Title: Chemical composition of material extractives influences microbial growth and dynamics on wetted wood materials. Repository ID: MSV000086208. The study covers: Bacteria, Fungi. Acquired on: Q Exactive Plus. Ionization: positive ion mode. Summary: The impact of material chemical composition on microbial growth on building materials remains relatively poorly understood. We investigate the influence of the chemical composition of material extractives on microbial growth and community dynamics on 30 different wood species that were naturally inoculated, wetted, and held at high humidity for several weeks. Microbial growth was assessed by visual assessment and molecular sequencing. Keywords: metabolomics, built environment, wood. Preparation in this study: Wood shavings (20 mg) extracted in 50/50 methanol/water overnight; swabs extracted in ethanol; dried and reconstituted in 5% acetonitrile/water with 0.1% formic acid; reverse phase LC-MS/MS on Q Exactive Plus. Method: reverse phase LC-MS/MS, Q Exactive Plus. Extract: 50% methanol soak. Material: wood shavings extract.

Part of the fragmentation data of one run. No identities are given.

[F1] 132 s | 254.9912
56.9649 41
72.9370 24
74.9374 43
89.0596 114
110.9752 27
113.9635 227
115.9639 999
119.0491 140
126.9695 24
127.9790 117
133.0855 41
135.1176 22
137.0595 579
146.9588 98
151.0750 291
154.9651 209
163.0750 43
169.9746 41
172.9533 35
172.9755 433
181.0496 28
181.0859 84
186.9918 24
190.9643 26
190.9861 160
213.9222 26
213.9649 91
231.9745 41

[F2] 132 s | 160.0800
56.9425 106
72.9371 134
74.0419 23
75.0260 180
90.9475 17
92.0526 135
95.0854 19
97.9687 285
100.0756 95
101.0598 17
113.9636 999
114.9652 27
117.0705 23
118.0318 258
127.9791 60
133.0646 136
136.0423 42
141.9585 131

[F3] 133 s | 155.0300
67.0543 120
72.9370 476
74.9524 38
81.0698 116
83.0490 26
90.9474 63
91.0541 21
93.0697 74
95.0125 23
95.0489 71
95.0854 155
96.0443 19
97.0645 22
109.0280 54
109.0647 20
109.1012 215
111.0437 58
113.9635 999
118.9427 43
119.0853 44
123.0073 181
124.0395 24
127.0386 63
127.9790 58
137.0960 65
141.0180 630
142.0213 25
155.0335 232

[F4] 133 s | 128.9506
55.0180 58
55.0544 999
56.9648 93
59.0492 202
68.9970 388
69.0332 185
69.0698 836
71.0490 398
73.0646 91
74.9308 51
82.0134 59
83.0490 844
83.0853 959
84.0441 274
84.0807 745
87.0438 192
88.0755 202
89.0595 70
92.9001 74
96.9606 67
97.0282 80
101.0594 213
110.0089 59
110.9107 53
111.0436 179
111.0803 412
111.9679 162
128.9505 76

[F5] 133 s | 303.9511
69.0700 835
75.0260 79
88.0758 79
97.0284 57
111.1168 999
121.0777 67
165.0553 76
190.8722 110
195.0911 62
208.8830 246
229.2722 62
247.0405 62
253.8197 84
286.2191 865

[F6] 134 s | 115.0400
55.0181 148
55.0543 40
56.9649 359
59.0491 82
67.0541 40
69.0333 46
69.0698 888
70.0650 323
71.0490 46
72.0806 99
72.9371 70
73.0646 223
74.0598 88
74.9375 40
75.0260 819
79.0541 389
80.0574 25
83.0125 184
87.0442 71
88.0755 999
89.0415 34
93.0362 46
96.0805 210
97.0282 29
97.0646 334
115.0387 637

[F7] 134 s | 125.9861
55.0542 65
56.9648 215
67.0541 162
67.9346 206
69.0333 223
69.0697 65
71.0490 80
79.0539 222
80.9925 155
81.0334 441
81.0698 797
83.0489 82
84.9372 57
84.9597 999
85.0281 81
85.0644 202
85.9453 85
89.9399 75
90.9031 360
99.0029 65
99.0442 76
107.0855 65
108.9136 189
108.9616 65
109.0283 533
109.0645 194
109.1012 368
111.0208 72

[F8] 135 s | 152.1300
59.0493 276
65.0387 55
73.0647 999
74.0679 41
79.0541 36
81.0698 33
83.0490 19
89.0596 604
90.0630 33
91.0541 35
92.9002 20
93.0332 71
93.0700 88
95.0490 44
95.0853 52
97.0647 40
107.0855 89
109.0646 34
109.1012 40
110.0083 35
111.0439 106
111.9681 62
117.0908 227
123.0438 36
125.0233 19
125.0596 135
133.9265 85
135.1014 389

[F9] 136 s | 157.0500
55.0543 49
56.9651 210
68.9970 97
69.0333 95
69.0699 278
70.0652 187
74.9374 176
78.9968 142
81.0696 97
83.0490 296
93.0697 118
95.0854 94
95.9733 52
97.0282 999
97.0647 110
106.9919 212
111.0438 329
111.0803 118
111.9681 410
112.0754 57
115.9639 787
121.1010 101
125.0234 57
139.0392 192
139.0748 88
139.1116 143
140.0703 266
157.0497 272

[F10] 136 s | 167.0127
59.0493 59
73.0646 175
79.0541 96
84.9595 999
85.9450 18
89.0595 18
93.0696 42
103.9555 31
105.0333 40
105.9627 106
107.0489 101
107.0853 39
108.9612 53
111.0203 88
111.0441 18
121.0645 62
121.1010 42
124.9562 37
125.9866 55
126.9717 58
131.9296 88
135.0437 124
139.0387 19
142.9666 42
149.0234 97
149.0449 77
149.0578 56
149.9529 33

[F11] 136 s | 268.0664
57.9565 45
71.0126 94
89.0234 66
98.9840 226
113.0233 73
161.0965 53
169.0136 188
177.0907 395
195.1012 999
215.8049 52

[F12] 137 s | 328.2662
61.9116 22
75.0260 775
98.9840 999
117.0725 66
169.0835 28
296.0914 49
304.2302 39
318.9253 30

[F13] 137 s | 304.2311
57.0699 67
69.0397 56
69.0698 999
75.0259 132
88.0754 86
111.1166 777
208.8834 69
244.0746 56
274.2508 73
286.2189 750
287.2216 83
304.2300 358

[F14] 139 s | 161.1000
56.9422 41
72.9370 147
75.0259 317
84.9596 999
92.0525 233
97.9685 133
98.9610 145
99.9690 330
100.0753 33
101.0594 106
101.9500 128
105.0701 29
113.9635 639
114.9563 55
114.9652 139
115.9637 44
116.9716 37
117.0695 141
117.9794 200
118.0316 412
125.9860 81
127.9791 35
133.0646 628
134.0680 36
136.0420 40
141.9584 72
143.0850 34
143.9190 39

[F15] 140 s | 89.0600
56.9650 818
61.0286 999
70.0651 525
72.0443 517
72.0807 350
80.0213 66
89.0596 112

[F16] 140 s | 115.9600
55.0181 155
55.0544 13
56.9650 238
57.0336 17
57.9350 11
59.0494 151
69.0334 22
69.0699 208
70.0651 229
70.0730 41
71.0491 24
72.0807 79
73.0648 83
74.0598 18
74.0960 16
74.9372 51
75.0260 999
79.0537 12
80.0573 13
83.0126 144
87.0438 15
88.0756 668
89.0414 56
89.0595 68
93.0365 89
97.0647 80
98.9611 22
99.0434 16

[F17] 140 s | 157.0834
56.9649 135
68.9970 169
69.0334 90
69.0699 322
70.0650 102
74.9374 154
78.9970 203
81.0695 112
83.0491 185
93.0696 139
95.0853 130
95.9733 89
97.0283 471
97.0647 184
102.0911 96
106.9919 171
111.0441 182
111.0803 125
111.9683 423
115.9641 704
121.1010 108
125.0232 337
139.0387 105
139.0749 89
139.1115 156
140.0706 105
143.0334 260
157.0834 999

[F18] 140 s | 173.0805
67.0542 177
83.0491 62
83.9297 77
84.9594 33
85.0283 68
85.9451 100
90.9032 133
95.0854 99
104.0085 80
108.9614 60
109.1012 217
111.0438 92
113.0231 87
113.9401 168
113.9636 76
122.0191 37
126.9723 105
127.0388 59
130.9666 102
131.9297 999
131.9507 92
132.0034 360
141.0181 35
149.9404 61
150.0141 36
155.0336 30
155.0703 111
173.0800 271

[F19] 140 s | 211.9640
81.0334 498
84.9593 113
89.0596 129
95.0855 109
105.0334 573
109.0284 277
113.9635 97
123.0437 65
127.0390 47
133.0858 72
137.0602 95
141.0544 85
149.0595 999
150.0626 104
151.0388 277
153.0542 215
155.0708 54
163.0390 99
165.0551 111
167.0339 85
167.0703 382
195.1224 108
203.0805 51

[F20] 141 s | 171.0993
55.0545 82
69.0699 347
72.9370 216
81.0698 81
83.0854 171
84.9596 161
89.0709 277
89.9398 281
93.0698 143
96.9607 133
97.0645 150
98.9610 83
107.0855 230
109.1009 144
109.9586 205
111.0443 316
111.0803 89
112.9558 153
125.0959 205
128.9509 234
129.9346 88
130.0077 83
130.9663 999
135.0802 90
135.1168 174
139.0387 393
153.0909 81
171.0995 452

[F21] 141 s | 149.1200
56.9649 15
57.0337 14
59.0493 555
65.0385 43
73.0647 999
74.0677 49
80.9927 18
84.9595 41
87.0438 35
89.9398 113
90.9030 78
93.0333 38
93.0698 17
96.0329 21
99.0029 16
103.9554 14
104.0085 114
105.0330 115
112.9557 16
113.9399 38
113.9635 37
121.0283 377
122.0190 71
122.0315 41
130.9663 148
131.0491 59
131.9297 175
132.0034 271

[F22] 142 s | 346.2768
75.0260 999
89.0417 16
93.0363 72
98.9843 13
117.0728 132
121.9893 10
127.0810 11
127.0926 10
167.0344 12
230.2120 44
242.2306 46
260.2401 22
286.2193 508
287.2221 83
304.2301 271
305.2322 14

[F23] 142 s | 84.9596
56.9650 999
67.0166 649
67.0542 969

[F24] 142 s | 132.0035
69.0333 18
71.0491 24
72.9371 999
73.0647 118
73.9374 18
75.0260 249
78.9989 131
79.9964 27
85.0281 32
86.0598 21
86.0964 33
87.0439 108
88.0042 159
89.0019 88
90.9029 21
90.9476 88
91.0543 24
93.0365 32
98.9614 23
99.0078 23
103.0543 22
105.0697 87
113.0234 101
113.9636 711
115.0388 70
115.9640 382
117.9593 149
127.9796 24

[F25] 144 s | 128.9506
55.0180 57
55.0544 822
56.9649 58
59.0492 189
67.0542 49
68.9970 168
69.0333 81
69.0698 723
70.9417 88
71.0491 288
73.0645 71
82.0135 50
83.0490 378
83.0854 999
84.0443 257
84.0807 482
88.0754 252
88.1117 40
88.9316 43
96.9605 64
100.0757 48
101.0596 223
110.0087 53
111.0439 87
111.0801 357
111.9679 79
112.0393 44
128.9505 47

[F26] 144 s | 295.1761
58.0653 44
84.0807 414
101.1068 44
111.0076 47
113.9635 43
115.0390 199
115.9641 171
129.0177 237
133.0488 36
144.1116 39
149.0232 189
157.0493 999
158.0530 181
169.0130 40
190.0858 172
213.9640 57

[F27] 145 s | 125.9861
56.9649 242
67.0540 232
67.9347 229
69.0334 264
69.0697 73
71.0490 101
72.9369 90
79.0539 277
80.9923 245
81.0333 654
81.0698 999
83.0490 97
84.9373 100
84.9594 948
85.0280 250
85.0644 198
85.9453 101
89.9396 312
90.9031 58
97.0284 61
99.0434 64
107.0854 202
108.9135 71
108.9612 78
109.0282 726
109.0646 290
109.1011 419
111.0206 186

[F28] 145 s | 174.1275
67.0541 203
68.9970 215
74.9309 54
82.0654 60
83.0491 78
85.0282 169
87.0439 57
91.0540 73
94.9656 76
95.0850 155
97.0280 193
97.0645 71
98.9610 64
109.1011 274
111.0439 245
111.0804 66
113.9635 56
115.0387 70
119.0856 66
126.9556 71
129.0181 61
131.9299 185
132.0033 424
132.0808 78
133.0070 66
133.9275 506
155.0707 90
174.1274 999

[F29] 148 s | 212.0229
77.0386 90
79.0544 71
81.0332 601
81.0696 76
84.9596 241
89.0596 115
95.0492 382
105.0334 540
109.0286 312
109.1013 90
113.9635 74
123.0441 331
124.0473 66
137.0599 356
140.0464 65
149.0594 999
150.0632 75
151.0390 215
153.0543 259
155.0707 86
157.9641 75
163.0389 97
165.0546 210
167.0705 292
170.9969 68
179.0337 623
180.0383 100
183.0641 72

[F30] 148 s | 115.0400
55.0181 331
55.0544 63
56.9650 399
57.0337 35
59.0491 39
67.0541 73
69.0333 37
69.0699 942
70.0650 312
70.0731 45
71.0287 31
72.0806 112
72.9371 129
73.0646 229
74.9372 110
75.0259 816
79.0541 413
80.0573 79
83.0126 96
86.0963 32
87.0439 239
88.0755 999
93.0364 73
96.0805 219
97.0280 32
97.0646 798
98.0680 36
115.0387 423
